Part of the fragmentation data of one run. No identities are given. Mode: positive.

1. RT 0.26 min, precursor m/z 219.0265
strong (>30%): 82.945
medium (5-30%): 177.061 159.051 90.977 85.028
weak (<5%): 144.102 133.037 98.919 86.993 80.948 62.982

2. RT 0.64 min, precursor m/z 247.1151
strong (>30%): 247.115 215.089
medium (5-30%): 224.927
weak (<5%): 217.172 216.093 195.002 182.955 161.977 142.148 141.839 118.086

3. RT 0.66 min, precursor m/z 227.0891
strong (>30%): 227.089 187.028
medium (5-30%): 205.038 203.939 203.000 172.953 172.005 169.124 169.018 113.964 90.948 72.937 70.958
weak (<5%): 209.077 201.781 162.991 150.137 144.993 95.085 87.116 85.115 84.960 56.039 50.936

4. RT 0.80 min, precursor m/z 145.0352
strong (>30%): 122.019 121.966 84.960
medium (5-30%): 145.035 103.955 102.970 97.008 62.929
weak (<5%): 136.035 135.981 125.986 120.981 120.024 104.009 85.963 78.997 56.965

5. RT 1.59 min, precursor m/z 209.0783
strong (>30%): 84.960
medium (5-30%): 209.079 186.965 167.013 149.060 143.997 125.986 102.970
weak (<5%): 178.086 150.091 145.001 126.990

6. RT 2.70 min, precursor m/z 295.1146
strong (>30%): 295.115 249.064 231.054 213.043
medium (5-30%): 254.070
weak (<5%): 245.070 237.111 236.060 195.033 153.022

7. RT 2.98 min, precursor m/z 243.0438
strong (>30%): 197.012 179.001
medium (5-30%): 220.992 220.028 215.023 160.991 105.033 56.965
weak (<5%): 238.038 202.017

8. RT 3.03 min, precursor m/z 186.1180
strong (>30%): 186.118 163.028 119.001 84.960 56.965
medium (5-30%): 181.038 142.017 137.012 121.966 100.991 88.022
weak (<5%): 163.004 160.028 145.017 144.982 125.986 123.117 116.997 116.951 109.065 102.970 98.987 98.975 86.956 85.963 81.070 71.049 55.055

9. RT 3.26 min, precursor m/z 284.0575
strong (>30%): 261.042
medium (5-30%): 284.057 262.045 243.031 225.021 187.005
weak (<5%): 279.052 275.057 128.963 90.948 89.060 72.937

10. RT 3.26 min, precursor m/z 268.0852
strong (>30%): 263.080 245.070 227.059
medium (5-30%): 268.085 250.076 209.049 171.033
weak (<5%): 259.085 245.048 189.043

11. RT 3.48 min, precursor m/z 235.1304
strong (>30%): 235.131 193.930
medium (5-30%): 213.011 211.941 204.139 188.925 170.914 113.964 99.987
weak (<5%): 217.159 131.975 122.049 117.997 93.072 58.961 57.070

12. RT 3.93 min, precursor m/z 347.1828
strong (>30%): 347.183 136.062
weak (<5%): 97.028 67.973

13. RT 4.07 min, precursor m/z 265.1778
strong (>30%): 265.177
medium (5-30%): 243.091 91.054 84.960
weak (<5%): 55.030

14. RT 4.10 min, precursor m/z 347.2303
strong (>30%): 347.231 136.062
medium (5-30%): 242.212
weak (<5%): 308.966 195.110 173.990 129.055 109.941 101.987 97.029

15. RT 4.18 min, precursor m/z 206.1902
strong (>30%): 84.960
medium (5-30%): 167.013 143.997 125.986 102.970
weak (<5%): 120.981

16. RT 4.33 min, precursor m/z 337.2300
strong (>30%): 337.230 320.221
medium (5-30%): 297.099 292.200 283.685 265.143 232.928 84.960
weak (<5%): 263.985

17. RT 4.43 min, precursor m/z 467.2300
strong (>30%): 467.224 302.247
medium (5-30%): 378.336 320.257 303.252 257.070 245.074

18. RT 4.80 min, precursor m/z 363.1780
strong (>30%): 363.177
medium (5-30%): 299.115 202.107 152.057 119.113 117.151 64.066
weak (<5%): 80.984

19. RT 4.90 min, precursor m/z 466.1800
strong (>30%): 393.087 337.023
medium (5-30%): 453.662 449.150 249.094 205.778 83.049

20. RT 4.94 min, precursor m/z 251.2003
strong (>30%): 251.199 233.190 95.085 81.070 67.055
medium (5-30%): 215.179 191.179 191.143 175.148 155.107 149.132 137.096 135.117 133.101 121.101 119.085 113.096 111.080 109.101 107.085 99.080 97.065 93.070 91.054 85.065 71.086 57.070 55.055

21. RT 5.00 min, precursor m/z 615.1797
strong (>30%): 615.180
medium (5-30%): 594.784 562.677 556.166 497.157 142.840

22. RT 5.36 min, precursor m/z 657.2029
strong (>30%): 616.177 557.163
medium (5-30%): 617.180 558.166 498.150
weak (<5%): 657.202

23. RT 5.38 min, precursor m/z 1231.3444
strong (>30%): 616.176 615.167 571.179 542.137 498.150
medium (5-30%): 597.157 579.146 572.185 570.171 569.167 560.149 557.161 556.154 555.147 537.135 535.151 524.128 511.157 499.151 497.145
weak (<5%): 617.181 558.159 543.141 525.132 496.152 448.702 253.819 132.105

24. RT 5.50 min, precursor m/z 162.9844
strong (>30%): 121.958 100.024
medium (5-30%): 162.984 141.051 140.972 140.030 139.982 139.969 123.040 122.071 118.035 116.966 113.964 82.014 80.931
weak (<5%): 121.101 114.040 107.085 105.034 80.945 79.055

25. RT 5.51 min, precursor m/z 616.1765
strong (>30%): 616.177 557.163
medium (5-30%): 558.165 498.150
weak (<5%): 499.151

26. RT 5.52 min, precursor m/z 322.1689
strong (>30%): 299.152
medium (5-30%): 322.168 317.163 281.143 84.960
weak (<5%): 294.207 120.069 95.049 57.070 53.018

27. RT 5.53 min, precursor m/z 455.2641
strong (>30%): 291.195 193.122
medium (5-30%): 409.272 291.231 228.196 194.124 165.091
weak (<5%): 367.095 364.844 339.226 245.190 192.108 120.013 111.044 99.080 95.086 83.049 69.034 67.054 65.901 55.055

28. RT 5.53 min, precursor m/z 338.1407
strong (>30%): 338.142 315.124 297.113
medium (5-30%): 324.884 295.099 232.928 112.109 101.004 84.960 72.963

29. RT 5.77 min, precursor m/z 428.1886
strong (>30%): 341.130 323.119 190.953 172.943 154.932
medium (5-30%): 364.146 359.141 346.136 342.133 305.109 195.959 177.948 136.921 105.070 56.965
weak (<5%): 387.163 355.147 213.970

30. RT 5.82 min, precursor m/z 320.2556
strong (>30%): 320.256
weak (<5%): 297.135 288.163 274.853 271.795 261.186 237.119 232.878 121.101 81.070

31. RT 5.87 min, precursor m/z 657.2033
strong (>30%): 616.176 557.163
medium (5-30%): 617.179 558.165 498.150
weak (<5%): 657.204

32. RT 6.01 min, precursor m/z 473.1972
strong (>30%): 473.198 455.185 319.194
medium (5-30%): 337.204 228.979 210.967 192.958 172.952 154.941 136.932
weak (<5%): 447.161 399.161 265.029 260.052 190.963 126.839 65.917

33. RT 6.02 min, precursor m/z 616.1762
strong (>30%): 616.176 557.163
medium (5-30%): 558.166 498.149
weak (<5%): 499.152 104.107

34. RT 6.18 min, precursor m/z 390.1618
strong (>30%): 367.146 349.135 287.189 243.163
medium (5-30%): 390.161 368.148 357.089 353.106 337.072 309.151 283.869 269.178 261.173 69.045

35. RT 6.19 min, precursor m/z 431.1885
strong (>30%): 390.162 367.146 349.135 287.189
medium (5-30%): 385.157 381.161 310.204 305.200 288.193 269.179 261.173 243.163
weak (<5%): 408.169 391.166 368.149 350.142 328.217 287.219 285.172 284.190 129.054 97.065 95.086 81.070 69.034

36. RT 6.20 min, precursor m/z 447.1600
strong (>30%): 303.161
medium (5-30%): 383.118 344.188 326.177 304.164 285.150
weak (<5%): 259.136 128.964 81.033 69.034

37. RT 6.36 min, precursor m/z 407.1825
strong (>30%): 407.183
medium (5-30%): 366.174 343.156 325.145
weak (<5%): 367.175 357.175 344.159 326.151 273.109 100.935 95.086

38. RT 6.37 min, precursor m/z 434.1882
strong (>30%): 434.189 393.162 331.215 287.189 243.163
medium (5-30%): 411.172 394.164 313.204 261.174
weak (<5%): 354.232 328.215 314.208 284.190 269.177 259.159 241.149 119.086 98.976

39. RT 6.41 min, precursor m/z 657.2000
strong (>30%): 616.177
medium (5-30%): 617.182 558.165 557.164 498.150 104.107

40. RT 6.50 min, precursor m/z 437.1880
strong (>30%): 437.189
medium (5-30%): 357.233 331.214 326.199 287.189 243.164 237.042 235.043 202.811 155.056 110.100 56.974 52.900

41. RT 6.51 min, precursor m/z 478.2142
strong (>30%): 437.188
medium (5-30%): 478.216 438.191 375.242 357.231 331.217 287.190 261.173 243.163
weak (<5%): 437.128 398.257 313.204

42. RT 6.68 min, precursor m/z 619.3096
strong (>30%): 619.310
medium (5-30%): 499.360
weak (<5%): 539.352 500.365 287.146 283.112 265.102 243.120 239.087 195.060 151.034 142.939 89.060

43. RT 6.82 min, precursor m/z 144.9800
strong (>30%): 121.966
medium (5-30%): 144.982 103.956 62.929
weak (<5%): 131.962

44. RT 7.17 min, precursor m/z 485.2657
strong (>30%): 449.287
medium (5-30%): 485.264 450.294

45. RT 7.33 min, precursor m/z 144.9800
strong (>30%): 121.966
medium (5-30%): 144.982 103.956 62.929
weak (<5%): 131.962

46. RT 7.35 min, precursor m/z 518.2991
strong (>30%): 189.094 147.047 145.068 95.016
medium (5-30%): 424.046 321.174 239.094 233.120 214.901 153.958 121.031 118.032 89.060 77.006
weak (<5%): 56.952

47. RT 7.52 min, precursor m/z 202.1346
strong (>30%): 129.979 119.957 111.968
medium (5-30%): 202.133 152.995 137.967 78.931
weak (<5%): 179.118 179.071 167.095 161.070 160.984 160.087 125.984 119.085 95.086 70.942

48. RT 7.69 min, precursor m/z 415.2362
strong (>30%): 377.322 376.318
medium (5-30%): 378.326 331.215 313.204
weak (<5%): 295.194 119.085

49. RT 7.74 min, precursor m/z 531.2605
strong (>30%): 531.261
medium (5-30%): 431.235 376.176 375.173 319.110 57.070
weak (<5%): 377.178 263.046 248.297 177.197 143.836 130.137 80.948

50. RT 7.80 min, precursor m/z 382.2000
strong (>30%): 354.209
medium (5-30%): 382.204 355.212 352.194 145.043 128.963 113.964 90.948 89.964 72.937
weak (<5%): 364.264 350.178 341.202 336.895 336.201 301.252 190.017 186.022 176.002 173.985 172.006 169.990 159.969 146.974 144.958 143.974 131.974 129.048

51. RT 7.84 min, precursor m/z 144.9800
strong (>30%): 121.966
medium (5-30%): 144.982 103.956 62.929
weak (<5%): 131.962

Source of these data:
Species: Mus musculus
Mass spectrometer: Q Exactive
Treatment: sleep deprivation
Extract: methanol-water (4:1)
Strain: C57BL/6N
Material: serum
Method: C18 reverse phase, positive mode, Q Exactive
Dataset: ONR Primary - plasma
Keywords: sleep, GNPS, plasma, metabolomics
